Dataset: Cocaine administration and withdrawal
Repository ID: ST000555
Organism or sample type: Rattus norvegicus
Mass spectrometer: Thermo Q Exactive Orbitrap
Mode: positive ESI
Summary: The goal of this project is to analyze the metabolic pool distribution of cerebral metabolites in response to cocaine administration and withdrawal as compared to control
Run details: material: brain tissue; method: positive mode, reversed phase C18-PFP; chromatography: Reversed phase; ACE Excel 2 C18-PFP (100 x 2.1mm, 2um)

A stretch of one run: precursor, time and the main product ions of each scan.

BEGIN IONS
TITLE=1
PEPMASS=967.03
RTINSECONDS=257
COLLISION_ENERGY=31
922.72 100
882.86 19
883.56 19
916.54 11
917.19 11
884.99 10
934.52 5
826.98 4
END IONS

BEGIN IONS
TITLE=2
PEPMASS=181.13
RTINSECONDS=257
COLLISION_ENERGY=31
135.11 100
163.11 75
134.13 74
133.14 42
149.08 35
107.06 16
145.13 14
95.10 12
121.09 11
139.19 10
123.08 7
162.21 6
164.13 5
136.19 5
153.18 4
END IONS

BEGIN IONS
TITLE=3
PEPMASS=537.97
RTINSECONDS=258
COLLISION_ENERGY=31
526.39 100
349.70 6
305.79 6
517.45 6
320.49 6
273.60 5
335.04 5
378.98 5
251.55 4
229.53 4
295.69 4
END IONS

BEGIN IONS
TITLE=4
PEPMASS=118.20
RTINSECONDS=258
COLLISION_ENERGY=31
72.09 100
END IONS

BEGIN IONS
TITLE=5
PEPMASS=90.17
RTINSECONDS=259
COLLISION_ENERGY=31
61.85 100
72.10 92
60.46 16
61.09 10
57.02 5
89.96 5
END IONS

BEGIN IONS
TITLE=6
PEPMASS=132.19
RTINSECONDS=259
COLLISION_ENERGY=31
86.12 100
END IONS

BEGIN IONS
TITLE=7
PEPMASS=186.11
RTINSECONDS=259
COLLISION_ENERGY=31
167.07 100
169.01 88
110.08 84
168.18 51
153.11 20
157.01 19
123.20 19
139.10 16
154.02 15
170.02 14
140.16 10
111.18 10
149.22 9
151.20 9
126.08 7
141.18 7
158.15 7
143.06 6
138.24 6
125.09 6
142.21 5
129.12 5
END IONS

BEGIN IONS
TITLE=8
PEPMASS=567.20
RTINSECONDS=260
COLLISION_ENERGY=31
555.68 100
320.53 8
221.16 8
273.49 8
251.56 7
305.84 7
335.24 6
229.66 6
532.13 6
295.42 5
546.69 5
291.23 5
300.11 5
349.70 4
364.52 4
526.07 4
314.91 4
END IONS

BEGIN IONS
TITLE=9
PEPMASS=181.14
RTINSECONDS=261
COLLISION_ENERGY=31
134.14 100
133.18 60
148.97 30
135.12 27
163.09 10
162.01 4
END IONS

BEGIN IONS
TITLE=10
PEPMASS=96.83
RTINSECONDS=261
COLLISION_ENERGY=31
79.03 100
69.17 82
55.10 60
68.39 17
97.14 15
67.19 14
80.14 5
END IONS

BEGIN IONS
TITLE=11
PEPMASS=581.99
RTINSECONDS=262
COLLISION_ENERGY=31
570.34 100
221.14 12
561.51 12
320.46 12
305.83 12
273.46 11
546.75 10
540.74 9
335.10 9
229.48 9
349.78 8
364.33 7
291.21 7
242.99 7
314.76 7
379.28 6
295.37 6
300.17 6
251.52 6
564.21 6
265.02 6
329.42 5
END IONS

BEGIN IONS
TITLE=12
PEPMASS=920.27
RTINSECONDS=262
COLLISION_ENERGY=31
900.52 100
874.94 98
844.68 84
911.30 62
787.40 55
847.94 50
908.71 50
901.44 49
800.74 48
878.44 48
904.74 40
784.22 40
857.41 38
896.63 34
852.86 34
772.31 33
867.37 33
905.62 33
793.95 32
837.29 31
875.91 29
902.36 28
END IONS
